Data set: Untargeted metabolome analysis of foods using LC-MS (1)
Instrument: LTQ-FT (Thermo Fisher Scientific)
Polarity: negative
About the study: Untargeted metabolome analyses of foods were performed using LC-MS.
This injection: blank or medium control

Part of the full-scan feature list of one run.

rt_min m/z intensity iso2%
5.07 352.852 7.0e3 -
10.47 316.947 2.4e3 -
13.71 307.855 2.3e3 -
13.78 336.858 9.0e3 -
13.78 482.787 6.0e3 -
13.78 554.716 4.1e3 -
13.78 190.928 2.3e3 -
31.36 1165.972 2.9e3 -
36.04 1265.972 3.0e3 -
51.44 1365.943 2.6e3 -
53.53 233.120 2.9e3 -
55.43 613.789 2.2e3 -
55.43 690.516 2.2e3 -
57.15 613.854 2.2e3 -
57.37 690.559 2.2e3 -
57.77 613.824 2.4e3 -
57.82 247.136 3.6e3 -
57.98 247.136 4.1e3 -
58.04 230.985 3.0e3 -
58.27 230.985 4.1e3 -
58.38 690.529 2.3e3 -
58.43 690.544 2.3e3 -
58.43 613.811 2.2e3 -
59.05 690.555 2.2e3 -
61.51 613.833 2.4e3 -
61.68 690.546 2.4e3 -
61.68 613.821 2.4e3 -
62.07 690.520 2.2e3 -
62.23 261.151 5.6e3 -
62.51 242.175 2.3e3 -
62.62 242.175 4.4e3 -
62.68 690.550 2.2e3 -
62.68 613.823 2.2e3 -
63.51 690.563 2.2e3 -
64.24 690.548 2.2e3 -
64.30 613.825 2.2e3 -
64.63 613.791 2.2e3 -
65.19 690.508 2.3e3 -
65.25 690.498 2.4e3 -
65.58 690.554 2.7e3 -
65.63 613.828 2.4e3 -
65.91 280.981 1.8e4 -
65.91 275.167 3.5e3 -
65.91 344.976 2.5e3 -
66.34 613.831 2.4e3 -
66.45 275.167 7.0e3 -
66.57 285.124 2.6e3 -
66.67 613.829 2.5e3 -
67.34 690.544 2.2e3 -
67.67 613.803 2.2e3 -
67.78 690.526 2.3e3 -
67.78 613.803 2.2e3 -
68.01 613.816 2.2e3 -
68.06 690.551 2.2e3 -
68.06 613.823 2.2e3 -
68.17 613.792 2.5e3 -
68.17 690.514 2.4e3 -
68.39 690.539 2.3e3 -
68.39 613.814 2.3e3 -
68.78 690.563 2.2e3 -
68.83 613.806 2.3e3 -
69.27 613.835 2.4e3 -
70.10 690.540 2.3e3 -
70.10 613.815 2.2e3 -
70.21 289.182 6.0e3 -
70.54 347.223 2.7e3 -
70.59 289.182 8.8e3 6
70.86 690.558 2.4e3 -
70.86 613.838 2.3e3 -
71.08 690.535 2.1e3 -
71.29 690.517 2.3e3 -
71.29 613.796 2.2e3 -
71.40 613.809 2.3e3 -
71.78 690.551 2.3e3 -
71.89 613.814 2.3e3 -
72.00 613.790 2.5e3 -
72.05 690.510 2.5e3 -
72.16 690.531 2.4e3 -
72.48 690.558 2.2e3 -
72.74 690.544 2.6e3 -
72.84 1138.408 3.5e3 -
72.89 251.069 1.6e6 -
72.93 289.043 3.2e3 -
72.93 288.048 2.2e3 -
72.97 920.689 6.2e3 -
72.97 611.602 3.7e3 -
72.97 857.137 2.6e3 -
72.97 853.137 2.3e3 -
73.01 424.954 8.6e3 -
73.01 394.602 8.1e3 -
73.01 644.068 6.9e3 -
73.01 505.151 6.5e3 -
73.01 964.295 4.4e3 -
73.01 394.972 4.2e3 -
73.01 963.524 2.8e3 -
73.01 251.061 2.6e3 -
73.05 690.528 1.4e4 -
73.05 297.075 9.6e3 -
73.05 552.427 9.4e3 -
73.05 287.046 8.9e3 -
73.05 251.075 5.8e3 -
73.05 1104.817 5.2e3 -
73.05 946.285 4.8e3 -
73.05 960.952 3.7e3 -
73.05 1198.356 2.3e3 -
73.08 330.977 2.1e4 -
73.08 747.084 1.2e4 -
73.08 516.971 1.0e4 -
73.08 424.941 7.6e3 -
73.08 394.589 7.2e3 -
73.08 518.834 6.9e3 -
73.08 845.069 6.4e3 -
73.08 671.960 6.3e3 -
73.08 1353.977 5.5e3 -
73.08 502.208 5.4e3 -
73.08 560.756 5.3e3 -
73.08 520.711 5.2e3 -
73.08 750.980 4.7e3 -
73.08 844.077 4.7e3 -
73.08 518.087 4.3e3 -
73.08 517.343 4.1e3 -
73.08 586.065 4.0e3 -
73.08 450.220 3.8e3 -
73.08 368.285 3.6e3 -
73.08 251.062 2.9e3 -
73.08 251.078 2.5e3 -
73.08 251.079 2.5e3 -
73.08 251.077 2.5e3 -
73.12 251.069 3.4e6 1
73.12 964.815 1.6e4 -
73.12 690.548 1.5e4 -
73.12 959.671 1.3e4 -
73.12 1124.101 1.1e4 -
73.12 519.208 1.1e4 -
73.12 1122.348 9.7e3 -
73.12 1127.622 9.3e3 -
73.12 563.830 8.0e3 -
73.12 1348.901 6.0e3 -
73.12 518.461 5.7e3 -
73.12 852.134 5.1e3 -
73.12 185.594 4.9e3 -
73.12 480.489 4.2e3 -
73.12 480.810 4.1e3 -
73.12 1118.859 3.9e3 -
73.12 690.497 3.3e3 -
73.12 449.939 3.1e3 -
73.12 558.580 3.0e3 -
73.12 516.724 2.9e3 -
73.12 389.232 2.2e3 -
73.15 503.144 1.3e5 -
73.15 614.735 1.7e4 -
73.15 612.643 1.5e4 -
73.15 750.198 1.5e4 -
73.15 613.819 1.5e4 -
73.15 962.236 1.5e4 -
73.15 967.408 1.5e4 -
73.15 561.193 1.4e4 -
73.15 517.715 1.3e4 -
73.15 677.015 1.3e4 -
73.15 1120.602 1.2e4 -
73.15 562.069 1.2e4 -
73.15 560.319 1.1e4 -
73.15 675.745 1.1e4 -
73.15 748.638 1.1e4 -
73.15 673.217 1.0e4 -
73.15 610.564 1.0e4 -
73.15 552.439 9.5e3 -
73.15 847.057 9.5e3 -
73.15 1125.858 8.2e3 -
73.15 481.132 8.1e3 -
73.15 424.947 8.0e3 -
73.15 615.787 7.4e3 -
73.15 424.960 6.5e3 -
73.15 613.687 6.4e3 -
73.15 483.069 6.2e3 -
73.15 559.448 6.1e3 -
73.15 483.718 6.1e3 -
73.15 966.110 5.9e3 -
73.15 561.631 5.8e3 -
73.15 674.478 5.7e3 -
73.15 394.606 5.7e3 -
73.15 479.849 5.5e3 -
73.15 502.219 5.4e3 -
73.15 450.502 5.1e3 -
73.15 840.138 4.4e3 -
73.15 520.334 4.4e3 -
73.15 251.063 4.2e3 -
73.15 519.583 4.2e3 -
73.15 353.009 3.8e3 -
73.15 559.883 3.7e3 -
73.15 745.537 3.6e3 -
73.15 451.067 3.4e3 -
73.15 480.169 3.4e3 -
73.15 564.272 3.3e3 -
73.15 516.230 3.2e3 -
73.15 957.120 3.0e3 -
73.15 450.784 2.9e3 -
73.15 448.538 2.8e3 -
73.15 747.860 2.8e3 -
73.15 527.071 2.6e3 -
73.15 1060.138 2.6e3 -
73.15 251.055 2.3e3 -
73.19 1060.195 2.0e5 25
73.19 854.129 6.6e4 16
73.19 843.090 1.8e4 -
73.19 562.948 1.7e4 -
73.19 1058.200 1.2e4 -
73.19 789.208 1.1e4 -
73.19 603.066 9.6e3 -
73.19 613.829 8.9e3 -
73.19 839.159 7.8e3 -
73.19 846.062 7.6e3 -
73.19 841.120 6.6e3 -
73.19 396.998 6.4e3 -
73.19 1104.874 6.1e3 -
73.19 293.174 5.9e3 -
73.19 424.964 5.7e3 -
73.19 482.098 5.4e3 -
73.19 552.448 5.2e3 -
73.19 1129.391 4.5e3 -
73.19 564.714 4.5e3 -
73.19 448.258 4.4e3 -
73.19 562.508 4.3e3 -
73.19 751.765 4.2e3 -
73.19 460.376 4.1e3 -
73.19 481.776 3.6e3 -
73.19 502.226 3.5e3 -
73.19 749.417 3.3e3 -
73.19 809.134 3.2e3 -
73.19 645.071 2.9e3 -
73.23 251.070 2.8e6 -
73.23 844.101 2.0e4 29
73.23 613.806 1.5e4 -
73.23 789.167 1.2e4 -
73.23 628.006 8.1e3 -
73.23 394.594 7.5e3 -
73.23 648.063 6.1e3 -
73.23 460.359 5.9e3 -
73.23 916.313 4.1e3 -
73.23 630.003 3.9e3 -
73.23 932.307 3.8e3 -
73.23 368.289 3.5e3 -
73.23 1064.208 2.6e3 -
73.23 439.215 2.4e3 -
73.23 613.785 2.3e3 -
73.27 690.540 1.3e4 -
73.27 1343.867 4.6e3 -
73.31 287.046 8.7e3 -
73.31 613.797 2.8e3 -
73.31 690.513 2.2e3 -
73.35 1138.409 3.7e3 -
73.39 629.009 2.3e3 -
73.44 1265.952 3.0e3 -
73.92 251.070 4.9e4 -
73.96 690.521 2.5e3 -
73.96 613.800 2.4e3 -
74.17 613.812 2.9e3 -
74.33 251.070 2.9e4 -
74.54 613.808 2.5e3 -
74.64 613.826 2.6e3 -
74.79 303.198 1.0e4 5
74.79 613.796 2.3e3 -
74.95 690.503 2.5e3 -
75.17 357.244 2.4e3 -
75.55 251.070 1.3e4 -
75.61 690.525 2.2e3 -
75.87 1365.941 2.3e3 -
75.92 447.130 1.4e4 -
75.92 690.515 2.6e3 -
76.36 251.070 9.3e3 -
76.62 690.529 3.2e3 -
76.62 613.804 2.7e3 -
76.62 552.427 2.2e3 -
76.78 690.540 2.4e3 -
77.27 613.794 2.4e3 -
77.38 690.515 2.4e3 -
77.59 269.130 2.3e3 -
77.65 690.539 2.5e3 -
77.65 613.821 2.3e3 -
77.70 389.233 2.6e3 -
77.81 690.528 2.7e3 -
78.07 251.070 4.9e3 -
78.22 690.539 2.5e3 -
78.43 339.233 2.2e3 -
78.49 690.555 2.6e3 -
78.49 613.829 2.5e3 -
78.64 613.810 2.8e3 -
78.64 789.178 2.2e3 -
78.69 613.850 2.4e3 -
78.74 575.136 3.7e3 -
78.74 690.565 2.4e3 -
78.84 317.213 8.5e3 5
78.95 251.070 4.4e3 -
79.38 339.233 2.2e3 -
79.49 357.244 3.5e3 -
79.49 690.521 2.5e3 -
79.54 690.527 2.4e3 -
79.65 380.973 2.3e4 -
79.71 339.234 2.5e3 -
79.76 613.805 2.3e3 -
79.81 690.542 2.3e3 -
79.92 380.973 3.0e4 -
79.92 444.968 5.7e3 -
80.08 690.559 2.4e3 -
80.08 613.833 2.4e3 -
80.41 339.233 2.2e3 -
80.57 251.070 3.4e3 -
80.68 339.233 2.4e3 -
80.89 613.839 2.5e3 -
80.95 251.070 3.0e3 -
81.05 613.816 2.6e3 -
81.11 690.545 2.6e3 -
81.11 613.823 2.5e3 -
81.21 690.530 2.6e3 -
81.21 613.805 2.4e3 -
81.37 339.234 2.6e3 -
81.48 357.244 4.1e3 8
81.64 339.234 2.8e3 -
81.64 613.825 2.4e3 -
82.08 339.234 2.7e3 -
82.08 353.212 2.3e3 -
82.13 690.551 2.3e3 -
82.24 392.973 2.7e3 -
82.24 613.802 2.4e3 -
82.51 339.233 2.8e3 -
82.72 357.244 4.6e3 -
82.72 339.233 2.9e3 -
82.72 690.523 2.4e3 -
82.94 229.180 2.6e3 -
83.05 690.533 2.3e3 -
83.20 331.228 2.6e3 -
83.42 690.533 2.4e3 -
83.53 311.166 2.7e3 -
83.74 339.233 3.4e3 -
83.90 690.549 2.8e3 -
83.90 613.824 2.8e3 -
84.16 613.804 3.4e3 -
84.16 789.170 2.5e3 -
84.21 690.534 3.7e3 -
84.21 552.431 2.4e3 -
84.26 575.136 8.8e3 -
84.26 804.492 4.3e3 -
84.26 794.464 2.8e3 30
84.26 613.792 2.6e3 -
84.31 613.812 2.3e3 -
84.36 784.435 2.4e3 68
84.36 552.440 2.2e3 -
84.41 613.820 3.1e3 -
84.51 339.233 3.9e3 -
84.57 325.182 2.5e3 -
84.68 690.514 2.3e3 -
84.78 357.244 7.8e3 4
84.78 339.234 4.2e3 -
84.84 690.497 3.0e3 -
84.84 613.775 2.7e3 -
84.89 613.780 2.2e3 -
85.06 421.259 3.3e3 -
85.06 690.541 2.2e3 -
86.21 690.553 2.5e3 -
86.21 613.829 2.4e3 -
86.31 357.244 4.6e3 -
86.43 339.234 3.3e3 -
86.70 313.236 3.0e3 -
86.81 339.234 3.3e3 -
86.87 431.973 3.2e3 -
86.98 494.964 8.1e3 -
87.03 430.969 4.5e4 -
87.03 690.539 2.2e3 -
87.25 690.526 2.4e3 -
87.36 690.543 2.4e3 -
87.53 357.244 4.2e3 -
87.69 613.802 2.4e3 -
87.75 243.195 3.9e3 -
87.75 690.521 2.3e3 -
87.86 442.969 2.2e3 -
88.02 690.537 2.4e3 -
88.35 313.236 3.6e3 -
88.41 359.259 2.3e3 -
88.63 353.213 2.7e3 -
88.69 690.522 2.2e3 -
88.79 430.970 2.4e3 -
89.19 339.234 3.4e3 -
89.24 407.262 3.4e3 -
89.41 299.257 2.3e3 -
89.86 359.259 3.1e3 -
89.97 313.236 4.5e3 -
89.97 339.234 4.0e3 4
90.14 331.247 5.5e3 -
90.14 311.166 4.3e3 -
90.14 357.244 4.2e3 -
90.25 339.234 4.0e3 -
90.37 359.259 3.3e3 -
90.37 339.197 2.2e3 -
90.59 357.244 3.8e3 -
90.93 690.543 2.2e3 -
91.09 359.259 4.8e3 -
91.15 357.244 3.6e3 -
91.15 425.236 3.5e3 -
91.15 613.785 2.2e3 -
91.26 339.197 2.3e3 -
